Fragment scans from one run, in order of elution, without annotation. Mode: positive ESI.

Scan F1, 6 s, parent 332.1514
105.036	34%
106.038	6%
149.059	100%
149.097	4%
150.062	5%
151.064	6%
155.015	5%
163.065	5%
200.859	5%
214.921	6%
248.092	5%
276.888	5%
291.791	5%
313.218	6%

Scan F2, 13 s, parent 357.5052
97.030	49%
145.050	27%
163.036	31%
168.019	25%
185.032	25%
187.031	40%
205.037	54%
223.047	29%
245.052	36%
246.054	47%
247.045	100%
264.062	31%
265.062	76%
307.070	24%

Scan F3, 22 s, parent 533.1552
182.034	18%
191.038	37%
200.043	21%
261.028	8%
263.059	23%
272.065	39%
279.038	11%
281.070	20%
321.048	12%
344.088	12%
353.091	39%
354.096	6%
362.096	100%
363.100	9%

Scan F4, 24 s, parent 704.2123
145.049	5%
163.059	13%
272.066	2%
325.113	5%
353.089	6%
362.096	35%
363.099	3%
365.105	100%
366.108	6%

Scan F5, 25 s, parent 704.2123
145.049	4%
163.059	12%
272.065	3%
281.070	2%
325.112	5%
353.092	5%
362.096	33%
363.101	2%
365.105	100%
366.108	6%

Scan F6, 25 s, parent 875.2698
281.072	2%
353.091	4%
362.096	100%
363.100	8%
364.095	2%
533.153	11%
533.656	4%

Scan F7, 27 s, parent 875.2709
353.092	3%
362.096	100%
363.099	8%
364.091	2%
533.153	11%
533.655	5%
534.153	2%

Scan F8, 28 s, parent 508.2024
103.059	4%
107.050	4%
120.081	100%
121.082	15%
122.087	4%
127.037	6%
131.049	6%
145.045	6%
149.060	10%
166.086	73%
167.062	5%
167.090	4%
264.068	4%
365.104	14%

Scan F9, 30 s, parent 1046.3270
163.060	5%
325.114	5%
343.126	3%
360.149	3%
362.097	100%
363.097	10%
365.105	14%
533.153	44%
533.658	16%
534.155	8%

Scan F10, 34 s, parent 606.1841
182.037	19%
183.040	14%
191.037	34%
200.043	24%
261.032	16%
264.065	40%
272.065	29%
273.074	13%
279.048	10%
281.070	34%
344.086	15%
353.091	52%
362.097	100%
435.127	56%

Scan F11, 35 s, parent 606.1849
97.029	12%
191.038	17%
261.030	14%
263.059	21%
264.065	25%
272.067	17%
273.071	11%
281.064	12%
321.048	14%
344.086	11%
353.088	50%
362.098	100%
435.122	45%
436.128	15%

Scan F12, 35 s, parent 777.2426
163.058	7%
191.038	6%
264.066	20%
272.066	14%
277.002	9%
281.068	8%
337.014	6%
345.092	6%
353.088	19%
362.099	79%
397.042	9%
433.023	12%
435.127	100%
436.132	17%

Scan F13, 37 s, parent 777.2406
272.066	6%
273.073	6%
277.003	6%
277.028	5%
325.114	5%
337.020	7%
353.090	8%
362.095	93%
363.101	13%
365.104	8%
397.042	13%
433.015	15%
435.024	18%
435.124	100%

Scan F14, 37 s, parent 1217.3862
168.063	5%
325.113	6%
360.153	4%
362.096	100%
363.101	7%
365.102	14%
366.140	6%
512.197	4%
533.156	66%
533.658	17%
534.157	10%
704.211	10%
704.717	4%
876.301	4%

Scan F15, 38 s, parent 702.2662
145.049	12%
163.060	31%
164.063	3%
191.039	4%
263.057	4%
272.067	10%
281.068	7%
325.113	15%
343.122	4%
344.086	5%
353.092	18%
362.097	100%
363.099	5%
365.105	10%

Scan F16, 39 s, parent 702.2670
127.037	3%
145.049	10%
163.060	24%
191.042	2%
263.061	2%
272.066	10%
281.068	7%
325.110	12%
343.125	5%
353.091	16%
362.097	100%
363.100	6%
365.106	11%
533.157	2%

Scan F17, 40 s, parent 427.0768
158.999	16%
170.996	36%
177.005	10%
189.009	14%
195.020	12%
203.027	12%
219.017	24%
231.019	12%
237.028	21%
261.027	49%
279.038	100%
280.039	17%
297.047	14%
321.041	17%

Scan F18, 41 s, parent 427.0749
110.976	10%
170.996	12%
177.004	10%
185.009	13%
189.009	9%
194.997	7%
201.006	25%
207.021	10%
213.004	17%
219.017	20%
261.029	49%
279.038	100%
280.043	12%
362.100	8%

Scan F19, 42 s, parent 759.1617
261.028	9%
279.040	64%
321.050	70%
365.104	10%
417.046	44%
419.046	10%
435.057	46%
437.049	22%
483.102	100%
484.106	29%
485.111	10%
543.131	8%
603.144	46%
604.152	12%

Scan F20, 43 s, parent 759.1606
261.029	7%
274.066	6%
279.037	48%
321.050	65%
322.042	10%
393.081	16%
417.047	28%
435.062	53%
437.062	19%
441.099	13%
483.099	100%
484.108	19%
485.097	9%
603.148	48%

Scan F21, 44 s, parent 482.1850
105.035	7%
140.068	100%
188.981	8%
207.028	9%
219.021	11%
224.987	7%
261.035	11%
269.010	9%
277.018	7%
279.055	8%
307.061	8%
321.050	11%
349.089	10%
396.244	8%

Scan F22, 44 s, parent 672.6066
182.032	16%
191.037	23%
242.052	21%
251.058	8%
263.063	11%
272.065	33%
273.073	9%
279.046	9%
281.071	13%
321.055	14%
332.098	10%
353.092	27%
362.097	100%
622.020	7%

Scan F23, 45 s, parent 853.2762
126.058	4%
168.068	5%
204.086	18%
339.027	4%
362.105	5%
365.104	15%
366.111	6%
366.143	10%
402.054	6%
421.049	5%
511.162	100%
512.166	22%
512.215	4%
513.173	4%

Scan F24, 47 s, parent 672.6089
191.038	28%
200.041	8%
242.056	7%
261.025	11%
272.068	27%
279.041	6%
281.070	11%
321.051	21%
344.083	12%
353.096	24%
362.096	100%
363.090	7%
365.105	8%
393.071	6%

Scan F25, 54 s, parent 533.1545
182.032	13%
191.037	37%
200.044	13%
242.053	15%
261.030	22%
263.061	22%
272.064	29%
279.037	27%
281.071	29%
321.047	10%
344.085	11%
353.085	41%
362.099	100%
363.059	11%

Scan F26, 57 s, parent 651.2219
112.039	6%
123.046	6%
136.061	6%
259.988	6%
261.026	8%
269.012	7%
325.046	6%
326.954	6%
337.107	100%
338.105	16%
339.227	6%
365.104	12%
366.982	6%
397.992	6%

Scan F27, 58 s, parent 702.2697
163.063	30%
171.026	6%
191.034	10%
242.058	6%
261.028	10%
269.018	7%
325.114	17%
353.094	17%
362.097	100%
363.090	8%
365.109	37%
478.521	6%
540.064	7%
644.023	12%

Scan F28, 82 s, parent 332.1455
95.091	9%
98.979	6%
105.033	35%
105.074	6%
111.114	5%
149.061	100%
154.971	5%
206.988	5%
215.919	8%
249.034	7%
259.988	5%
284.929	5%
288.899	8%
313.210	7%

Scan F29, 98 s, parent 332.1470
105.036	37%
149.060	100%
150.060	12%
158.993	7%
184.978	5%
229.077	6%
245.947	9%
262.928	6%
269.894	7%
276.021	7%
276.948	5%
279.145	7%
313.189	6%
313.220	6%

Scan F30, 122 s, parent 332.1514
98.987	6%
105.032	32%
105.061	6%
128.985	6%
149.059	100%
150.062	13%
181.015	5%
243.035	4%
255.894	5%
258.923	4%
276.928	5%
278.948	5%
293.880	4%
297.005	5%

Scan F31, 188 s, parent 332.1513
105.034	41%
149.060	100%
150.057	14%
152.065	5%
189.033	6%
209.071	4%
211.028	4%
232.935	5%
243.156	5%
246.889	5%
266.905	5%
275.095	6%
295.189	6%
309.150	5%

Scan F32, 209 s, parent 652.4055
292.101	7%
332.916	8%
337.104	100%
338.103	24%
371.834	8%
397.906	7%
461.528	7%
472.677	7%
479.672	10%
500.749	7%
502.795	9%
503.879	10%
594.129	7%
622.013	16%

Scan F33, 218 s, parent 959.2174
161.090	4%
183.147	24%
184.152	5%
189.118	5%
211.146	39%
229.133	4%
269.132	4%
286.177	100%
287.179	18%
830.183	4%
858.910	11%
859.402	6%
859.913	4%
882.658	4%

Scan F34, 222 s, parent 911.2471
183.149	29%
189.126	13%
211.143	43%
233.166	30%
234.165	13%
240.137	10%
261.160	21%
262.161	9%
286.176	100%
287.183	12%
332.199	8%
461.242	9%
728.401	10%
889.747	10%

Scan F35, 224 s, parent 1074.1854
183.147	28%
211.143	11%
286.177	100%
287.175	37%
315.134	8%
385.238	11%
830.398	8%
845.725	8%
896.390	11%
940.149	9%
973.804	10%
979.133	23%
1057.482	10%
1074.196	14%

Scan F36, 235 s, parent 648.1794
260.955	6%
277.093	5%
306.051	7%
306.979	6%
311.081	8%
333.061	59%
333.156	5%
334.066	14%
335.071	9%
337.103	100%
338.104	20%
351.081	4%
453.879	5%
474.720	4%

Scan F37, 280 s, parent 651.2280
247.055	7%
284.088	7%
288.081	6%
290.996	7%
328.895	7%
337.105	100%
338.108	23%
359.907	7%
364.945	6%
388.943	10%
395.013	7%
405.435	10%
423.863	7%
475.992	14%

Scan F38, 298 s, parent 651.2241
275.030	6%
337.103	100%
338.106	22%
338.932	7%
339.112	11%
369.000	6%
382.755	6%
393.074	7%
407.029	6%
415.145	7%
429.161	6%
437.923	6%
588.054	6%
602.026	9%

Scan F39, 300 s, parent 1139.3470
136.075	22%
183.148	30%
198.121	24%
211.146	43%
212.151	20%
226.120	100%
228.134	18%
268.163	36%
323.172	34%
422.246	17%
436.257	19%
473.238	24%
624.377	25%
889.545	17%

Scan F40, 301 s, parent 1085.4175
136.074	15%
169.132	22%
183.148	49%
197.130	18%
198.123	22%
211.142	39%
226.119	100%
226.154	17%
227.116	18%
323.169	25%
410.244	15%
436.256	27%
453.241	17%
598.303	19%

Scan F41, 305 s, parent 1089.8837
183.150	50%
197.128	19%
198.124	31%
211.143	53%
226.118	100%
226.154	23%
227.118	20%
245.128	20%
327.169	27%
339.201	19%
340.191	19%
436.256	32%
453.246	28%
511.282	19%

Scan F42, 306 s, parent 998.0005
86.095	19%
169.132	20%
183.148	60%
211.146	29%
217.138	18%
226.119	100%
226.156	27%
227.121	24%
323.174	18%
340.160	21%
436.248	21%
453.247	20%
566.322	18%
624.377	22%

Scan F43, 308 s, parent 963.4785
115.088	23%
136.075	38%
183.147	80%
184.152	27%
211.144	63%
217.132	30%
226.119	100%
233.130	25%
261.123	38%
323.173	27%
340.160	23%
354.179	25%
436.254	26%
566.326	31%

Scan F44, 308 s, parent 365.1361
173.050	2%
179.981	2%
183.068	13%
201.081	12%
205.073	3%
219.090	27%
220.091	4%
237.101	100%
238.104	10%
239.102	3%
241.092	5%
251.965	2%
255.114	12%
363.203	3%

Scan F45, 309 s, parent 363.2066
131.000	3%
154.951	3%
183.067	9%
201.083	4%
217.860	2%
219.093	25%
220.099	8%
221.098	3%
237.100	100%
238.103	14%
255.116	8%
256.119	3%
258.967	3%
279.123	4%

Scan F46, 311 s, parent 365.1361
144.956	7%
161.000	6%
201.079	18%
202.955	7%
219.081	13%
223.085	6%
229.005	6%
237.100	100%
238.103	25%
239.102	6%
255.111	15%
269.048	7%
334.237	6%
365.134	8%

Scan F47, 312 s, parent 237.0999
84.955	5%
105.068	4%
117.074	4%
121.985	4%
178.119	4%
179.028	6%
183.069	7%
195.144	4%
197.007	5%
219.091	13%
220.097	6%
224.094	4%
233.032	3%
237.100	100%

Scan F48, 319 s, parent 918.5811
181.099	22%
183.147	69%
198.124	33%
199.108	23%
211.146	48%
212.142	20%
217.133	21%
226.118	100%
227.110	19%
243.138	20%
309.153	16%
323.167	24%
365.204	17%
624.376	21%

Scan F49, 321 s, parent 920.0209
110.069	34%
183.153	37%
198.125	29%
211.143	57%
226.117	100%
226.154	43%
245.128	40%
309.158	28%
323.169	29%
354.176	37%
436.259	28%
507.221	51%
624.371	46%
697.365	28%

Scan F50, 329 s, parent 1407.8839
86.096	90%
101.068	46%
120.079	45%
129.102	55%
136.075	100%
159.092	71%
201.122	72%
229.113	67%
1296.490	44%
1391.572	58%
1404.643	48%
1404.949	48%
1405.998	72%
1406.279	50%

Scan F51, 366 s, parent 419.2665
211.099	8%
229.109	15%
247.121	53%
248.126	6%
265.132	100%
266.134	9%
267.136	3%
283.143	12%
401.261	2%

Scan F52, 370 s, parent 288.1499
112.988	6%
167.020	7%
211.102	18%
215.021	6%
229.116	14%
243.058	6%
247.122	61%
248.126	9%
257.901	6%
265.132	100%
266.136	13%
268.876	6%
283.142	26%
284.099	6%

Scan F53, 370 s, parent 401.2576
106.078	7%
149.060	6%
211.105	8%
229.079	7%
229.112	13%
239.088	6%
247.121	51%
250.158	6%
252.910	7%
265.131	100%
267.130	8%
283.145	9%
309.171	8%
339.205	6%

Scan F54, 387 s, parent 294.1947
112.994	9%
131.002	24%
147.000	4%
149.012	33%
167.023	62%
167.060	6%
185.033	6%
217.077	6%
223.048	26%
239.132	17%
257.144	27%
257.215	7%
275.152	100%
276.154	23%

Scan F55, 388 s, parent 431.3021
112.028	23%
131.000	32%
149.011	41%
167.023	46%
203.114	27%
223.048	100%
239.131	23%
257.142	26%
275.154	70%
293.167	44%
294.196	25%
313.170	11%
331.179	74%
349.189	68%

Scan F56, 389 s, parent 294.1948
119.002	8%
131.003	33%
137.048	10%
149.010	47%
167.021	32%
185.032	9%
194.960	8%
220.896	8%
223.049	18%
239.129	23%
254.114	8%
257.140	22%
275.155	100%
276.162	10%

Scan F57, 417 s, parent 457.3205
239.132	15%
257.141	22%
275.153	100%
276.157	10%
277.188	5%
293.163	52%
294.167	5%
311.174	6%

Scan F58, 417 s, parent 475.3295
239.132	7%
240.134	3%
257.142	26%
258.146	4%
275.153	100%
276.156	12%
277.153	3%
293.163	47%
294.165	7%
311.173	8%
457.321	2%

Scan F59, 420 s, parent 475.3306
239.132	16%
240.140	3%
244.979	3%
257.142	17%
258.142	3%
275.153	100%
276.159	12%
277.157	4%
293.163	58%
294.169	11%
311.175	5%
316.192	3%
318.982	3%
475.328	5%

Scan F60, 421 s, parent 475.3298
207.059	3%
239.132	14%
257.141	32%
258.146	5%
258.225	3%
275.153	100%
276.160	12%
293.163	45%
294.169	10%
298.165	3%
328.992	4%
338.985	3%
457.314	3%
475.325	3%

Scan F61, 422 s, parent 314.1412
105.034	18%
149.058	32%
150.061	7%
174.998	9%
198.074	5%
219.174	11%
239.129	21%
251.070	6%
257.142	30%
275.153	100%
276.158	11%
291.128	9%
293.165	51%
311.179	10%

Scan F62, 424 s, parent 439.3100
175.070	6%
239.131	22%
257.139	10%
275.153	100%
276.156	14%
277.110	5%
293.165	46%
294.172	11%
316.930	5%
352.162	5%
381.149	5%
399.791	5%
401.215	6%
419.182	5%

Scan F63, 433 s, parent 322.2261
109.101	9%
130.999	14%
149.011	24%
167.022	49%
185.029	8%
211.203	5%
223.051	26%
224.053	5%
267.161	19%
285.173	34%
285.240	10%
301.166	5%
303.185	100%
304.187	17%

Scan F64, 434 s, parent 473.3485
112.028	33%
131.002	15%
149.012	21%
167.022	39%
217.127	48%
223.050	87%
267.164	17%
285.175	25%
303.183	100%
321.195	28%
322.225	44%
359.210	56%
360.213	17%
377.221	53%

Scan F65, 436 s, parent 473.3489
112.026	16%
149.012	26%
167.023	50%
217.127	47%
223.048	94%
267.165	19%
285.173	32%
303.183	100%
304.185	24%
322.224	42%
359.213	73%
377.221	56%
378.225	16%
473.345	28%

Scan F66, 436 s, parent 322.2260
131.000	21%
149.012	42%
167.023	32%
185.031	7%
223.050	22%
267.160	23%
268.163	8%
283.155	12%
285.171	21%
285.244	16%
286.176	11%
301.164	12%
303.185	100%
305.181	11%

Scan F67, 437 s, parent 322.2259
99.006	8%
131.004	8%
149.012	18%
153.005	8%
165.071	7%
167.020	44%
223.047	8%
265.151	7%
267.166	16%
283.161	13%
285.176	21%
285.253	11%
301.171	21%
303.185	100%

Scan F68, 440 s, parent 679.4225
184.075	10%
267.159	8%
285.173	34%
303.183	100%
304.190	11%
321.198	16%
341.204	9%
359.210	34%
365.134	6%
375.251	19%
377.221	10%
396.187	6%
569.405	26%
587.429	8%

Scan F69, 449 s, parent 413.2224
149.010	10%
190.961	7%
216.982	10%
290.002	7%
293.180	26%
294.184	8%
310.089	7%
311.192	86%
312.194	15%
319.188	10%
329.201	100%
330.205	8%
350.206	8%
388.861	6%

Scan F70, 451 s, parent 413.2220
149.029	6%
203.025	6%
260.085	7%
268.809	6%
293.181	35%
311.190	100%
312.193	14%
317.200	6%
329.200	78%
330.204	13%
337.210	18%
338.212	6%
343.197	7%
355.219	8%

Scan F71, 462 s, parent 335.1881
130.998	15%
140.984	10%
146.992	17%
148.987	8%
157.016	8%
166.996	10%
170.992	8%
174.989	13%
203.013	10%
209.012	10%
317.177	81%
318.181	25%
333.147	18%
335.189	100%

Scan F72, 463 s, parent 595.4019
301.203	4%
317.179	70%
318.181	13%
319.181	2%
335.189	100%
336.192	22%
337.194	3%
353.197	2%

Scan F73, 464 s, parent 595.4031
137.135	2%
301.146	3%
313.271	3%
317.179	89%
317.319	2%
318.181	17%
319.179	4%
319.211	3%
335.189	100%
336.190	19%
337.191	5%
339.290	2%
353.190	3%
359.206	2%

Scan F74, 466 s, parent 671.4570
288.697	3%
317.180	50%
318.181	10%
319.197	13%
320.196	3%
335.189	100%
336.189	11%
337.203	41%
338.211	18%
353.200	5%
355.215	13%
393.227	13%
394.224	3%
671.457	5%

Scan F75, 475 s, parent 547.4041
237.129	2%
293.178	23%
294.181	5%
311.189	100%
312.192	21%
329.200	87%
330.204	11%
331.207	3%
331.237	4%

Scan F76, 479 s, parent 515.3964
112.030	16%
149.012	25%
167.024	28%
223.050	77%
231.141	59%
295.192	19%
313.202	41%
331.218	100%
332.217	24%
350.255	79%
350.761	31%
387.243	61%
388.247	23%
405.254	32%

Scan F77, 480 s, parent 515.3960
149.009	50%
167.024	71%
185.034	17%
223.047	54%
231.143	47%
295.195	33%
313.206	65%
313.274	35%
331.214	100%
333.220	20%
349.229	44%
350.255	75%
387.241	54%
405.256	18%

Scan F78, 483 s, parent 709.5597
184.073	4%
343.194	5%
344.203	2%
350.256	2%
353.265	100%
354.267	16%
361.199	4%
363.262	3%
377.262	3%
378.323	2%
379.282	91%
380.281	14%
381.301	4%
434.040	3%

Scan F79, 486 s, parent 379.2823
94.033	6%
174.990	13%
183.027	7%
185.010	11%
185.034	7%
191.042	8%
197.011	10%
199.031	9%
239.060	6%
241.041	7%
335.164	11%
336.161	10%
337.208	11%
379.282	100%

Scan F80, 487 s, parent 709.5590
184.071	3%
353.266	42%
354.268	8%
379.282	100%
380.286	23%
381.290	3%

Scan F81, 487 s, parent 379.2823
135.117	9%
169.039	8%
174.990	9%
175.023	8%
181.050	9%
189.003	7%
191.005	14%
279.089	8%
279.133	6%
319.192	8%
322.214	9%
337.197	12%
352.169	6%
379.278	100%

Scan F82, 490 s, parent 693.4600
189.005	13%
191.001	10%
219.034	9%
225.041	17%
227.057	12%
229.041	15%
239.057	25%
241.056	10%
335.151	16%
337.104	52%
337.166	100%
338.169	19%
339.162	16%
355.192	27%

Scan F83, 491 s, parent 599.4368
319.197	27%
320.197	3%
321.228	3%
337.205	100%
338.211	17%
339.212	3%
339.240	3%
355.219	19%
356.217	4%

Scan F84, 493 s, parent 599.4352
319.197	13%
320.198	7%
337.206	100%
337.287	2%
338.207	19%
339.210	4%
341.194	2%
355.215	16%
356.218	2%

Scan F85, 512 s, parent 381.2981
130.999	29%
140.985	36%
143.001	26%
161.010	27%
170.995	51%
174.989	68%
181.053	24%
185.010	59%
189.005	100%
191.001	44%
195.067	24%
199.026	50%
203.023	56%
217.035	25%

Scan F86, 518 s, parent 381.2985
143.001	36%
145.017	19%
157.016	27%
167.035	25%
170.995	48%
174.990	64%
181.050	29%
185.011	55%
185.045	21%
187.006	20%
189.006	100%
191.002	20%
199.027	36%
203.020	32%

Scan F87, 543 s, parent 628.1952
223.065	57%
225.044	25%
226.049	14%
266.993	19%
281.053	22%
285.011	43%
299.062	79%
300.066	16%
303.020	11%
355.071	100%
356.074	35%
357.064	19%
359.030	43%
371.102	23%

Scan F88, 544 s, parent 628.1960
223.064	52%
225.043	67%
266.996	14%
281.050	17%
285.011	59%
299.062	43%
303.018	17%
341.019	16%
355.070	100%
356.075	35%
357.069	23%
359.032	49%
360.026	17%
371.101	17%

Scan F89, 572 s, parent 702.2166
184.073	64%
223.065	36%
225.048	12%
281.051	12%
285.011	25%
299.063	60%
341.017	11%
355.072	100%
356.072	40%
357.064	14%
359.030	39%
360.030	11%
371.103	23%
429.090	20%

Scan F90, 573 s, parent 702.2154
167.057	19%
184.073	48%
223.064	44%
225.046	17%
285.013	25%
299.064	65%
300.061	14%
341.017	16%
355.070	100%
356.073	24%
359.030	46%
371.103	14%
373.082	19%
429.087	18%

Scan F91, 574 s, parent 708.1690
166.090	9%
184.073	100%
186.075	9%
227.034	11%
300.062	17%
355.068	16%
356.079	13%
357.061	9%
358.072	37%
359.030	11%
359.067	9%
361.032	18%
365.134	11%
708.168	64%

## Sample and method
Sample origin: Homo sapiens
Instrument: maXis
This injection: clinical group: healthy; material: breast milk; extract: methanol-water (4:1); method: positive ESI, C18 RP-UPLC, maXis Impact, 5 uL injection
Tags: breast milk, GNPS, SEED CMI
Repository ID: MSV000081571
